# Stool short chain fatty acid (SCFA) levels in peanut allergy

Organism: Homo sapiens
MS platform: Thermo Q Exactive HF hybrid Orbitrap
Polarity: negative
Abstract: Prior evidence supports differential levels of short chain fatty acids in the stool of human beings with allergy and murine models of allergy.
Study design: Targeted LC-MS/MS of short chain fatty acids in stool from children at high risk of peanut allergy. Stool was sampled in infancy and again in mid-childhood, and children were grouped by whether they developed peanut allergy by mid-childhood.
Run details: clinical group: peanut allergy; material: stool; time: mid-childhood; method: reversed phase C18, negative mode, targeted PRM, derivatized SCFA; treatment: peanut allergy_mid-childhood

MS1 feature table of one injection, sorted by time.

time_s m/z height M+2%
336 199.9208 1.3e4 -
336 268.8798 1.3e4 -
336 188.0664 1.3e4 -
336 156.0486 1.1e4 -
336 283.1055 1.3e4 -
336 252.9035 1.1e4 -
337 237.8880 1.2e4 -
337 358.1272 1.1e4 -
337 292.0553 2.1e4 -
337 172.0717 1.3e4 -
337 230.0781 1.5e4 -
338 182.9210 2.3e4 -
338 169.8328 2.1e4 -
338 190.8878 1.3e4 -
338 156.9149 1.3e4 -
338 331.9327 1.3e4 -
338 265.8900 1.3e4 -
338 156.8941 9.9e3 -
338 185.0675 1.5e4 -
338 331.1163 1.4e4 -
338 211.0623 1.3e4 -
339 187.0386 1.1e4 -
339 215.0338 1.9e4 -
339 172.0715 1.9e4 -
339 210.0628 1.8e4 -
339 232.9442 1.7e4 -
339 257.9582 1.6e4 -
339 324.1217 1.5e4 -
339 265.1056 1.5e4 -
339 244.0948 1.5e4 -
339 175.0272 1.5e4 -
339 325.1169 1.4e4 -
339 355.1276 1.2e4 -
339 215.1047 1.2e4 -
339 170.0119 1.2e4 -
339 268.8797 1.7e4 -
339 226.9946 1.2e4 -
340 257.0894 1.5e4 -
340 156.9397 1.2e4 -
341 216.0177 2.3e4 -
341 188.0667 1.8e4 -
341 205.0839 1.6e4 -
341 228.0624 1.5e4 -
341 288.1217 1.4e4 -
341 182.9210 2.4e4 -
341 313.1057 1.9e4 -
341 171.0305 1.6e4 -
341 272.1155 1.6e4 -
341 342.1320 1.5e4 -
341 254.1047 1.5e4 -
341 294.1210 1.4e4 -
341 240.1000 1.4e4 -
341 299.1263 1.3e4 -
341 181.0514 1.3e4 -
341 339.1325 1.1e4 -
341 196.0358 1.3e4 -
341 269.0893 1.9e4 -
341 304.1053 1.7e4 -
341 330.1322 1.6e4 -
341 267.1101 1.4e4 -
341 188.0669 1.3e4 -
341 192.0601 1.3e4 -
342 286.0948 1.5e4 -
342 241.0499 1.4e4 -
342 295.1057 1.3e4 -
342 331.1162 1.9e4 -
342 181.0377 1.5e4 -
342 228.0522 1.3e4 -
342 163.8965 1.6e4 -
343 172.0719 1.5e4 -
343 194.0759 1.4e4 -
343 171.9331 1.3e4 -
343 340.1166 1.3e4 -
343 273.0742 1.3e4 -
343 248.0288 2.7e4 -
343 339.1325 1.6e4 -
343 160.0701 1.6e4 -
343 265.0845 1.4e4 -
343 233.9845 1.4e4 -
343 332.1115 1.1e4 -
344 206.0759 1.4e4 -
344 303.0849 1.4e4 -
344 183.0403 1.3e4 -
344 205.0839 1.2e4 -
344 152.0014 1.2e4 -
344 251.1050 1.2e4 -
344 328.9040 1.4e4 -
344 247.9236 1.3e4 -
344 277.0094 1.2e4 -
344 174.9964 1.2e4 -
344 284.1267 1.3e4 -
344 172.0717 1.3e4 -
344 238.0832 2.1e4 -
344 261.0994 1.4e4 -
344 294.8702 1.4e4 -
344 209.9265 1.2e4 -
345 378.9187 1.7e4 -
345 196.0358 1.5e4 -
345 175.0273 1.2e4 -
345 243.0886 1.6e4 -
345 294.0846 1.5e4 -
345 176.0934 1.5e4 -
345 188.0663 1.5e4 -
345 286.0948 1.4e4 -
345 225.0550 1.2e4 -
345 306.1211 1.5e4 -
346 283.1055 1.4e4 -
346 229.9370 1.2e4 -
346 156.0487 1.1e4 -
346 222.0783 1.1e4 -
346 182.9209 2.3e4 -
346 275.1264 1.4e4 -
347 241.0577 1.6e4 -
347 251.0898 1.4e4 -
347 172.0720 1.4e4 -
347 215.1047 1.1e4 -
347 156.9149 1.5e4 -
347 244.0951 1.4e4 -
347 187.0386 1.3e4 -
347 254.1048 1.2e4 -
347 194.9880 1.5e4 -
348 284.1267 1.1e4 -
348 186.0435 1.6e4 -
348 192.0602 1.4e4 -
349 167.8359 2.9e4 -
349 182.9208 2.6e4 -
349 169.8328 2.2e4 -
349 209.9263 1.4e4 -
349 209.9350 1.3e4 -
349 174.9144 1.3e4 -
349 275.9061 1.8e4 -
349 258.1109 1.5e4 -
349 197.1231 1.3e4 -
349 294.1111 1.9e4 -
349 238.0733 1.5e4 -
349 294.1210 1.5e4 -
349 183.0403 1.3e4 -
349 303.0848 1.4e4 -
349 267.1101 1.3e4 -
349 199.9206 1.3e4 -
349 306.9193 1.2e4 -
350 163.0254 2.4e4 -
350 171.0304 1.5e4 -
350 201.8015 2.6e4 -
350 352.8538 3.3e4 -
350 216.9368 2.2e4 -
350 268.8798 1.7e4 -
350 182.8994 1.6e4 -
350 205.0837 1.4e4 -
351 228.0987 1.8e4 -
351 180.0601 1.7e4 -
351 154.8976 1.6e4 -
351 309.8702 1.6e4 -
351 205.9658 1.5e4 -
351 328.9039 1.4e4 -
351 296.1266 2.1e4 -
351 215.0337 1.7e4 -
351 276.0739 1.6e4 -
351 346.1272 1.5e4 -
352 227.7934 2.0e4 -
352 255.0734 1.6e4 -
352 163.8965 1.6e4 -
352 184.9181 1.6e4 -
352 229.9369 1.5e4 -
352 311.0566 2.4e4 -
352 154.0692 2.4e4 -
352 176.9596 2.2e4 -
352 182.9209 4.1e4 -
352 243.0812 2.8e4 -
352 295.0434 2.7e4 -
352 293.9668 2.6e4 -
352 241.8919 2.2e4 -
352 174.9966 1.4e4 -
352 254.9169 1.2e4 -
353 276.1103 4.4e4 -
353 153.0518 3.3e4 -
353 221.1041 3.2e4 -
353 182.0881 2.8e4 -
353 187.0385 2.0e4 -
353 254.1047 2.0e4 -
353 288.1216 1.7e4 -
353 270.0998 4.3e4 -
353 174.0414 4.1e4 -
353 263.0787 3.6e4 -
353 303.1212 3.5e4 -
353 235.0946 3.2e4 -
353 254.0894 3.1e4 -
353 158.0562 2.9e4 -
353 179.0647 2.9e4 -
353 274.1060 2.8e4 -
353 272.0903 2.7e4 -
353 241.0497 2.6e4 -
353 286.0948 2.6e4 -
353 167.0647 2.6e4 -
353 281.1157 2.5e4 -
353 313.1057 2.5e4 -
353 324.1216 2.4e4 -
353 261.0994 2.4e4 -
353 310.1061 2.4e4 -
353 203.0762 2.3e4 -
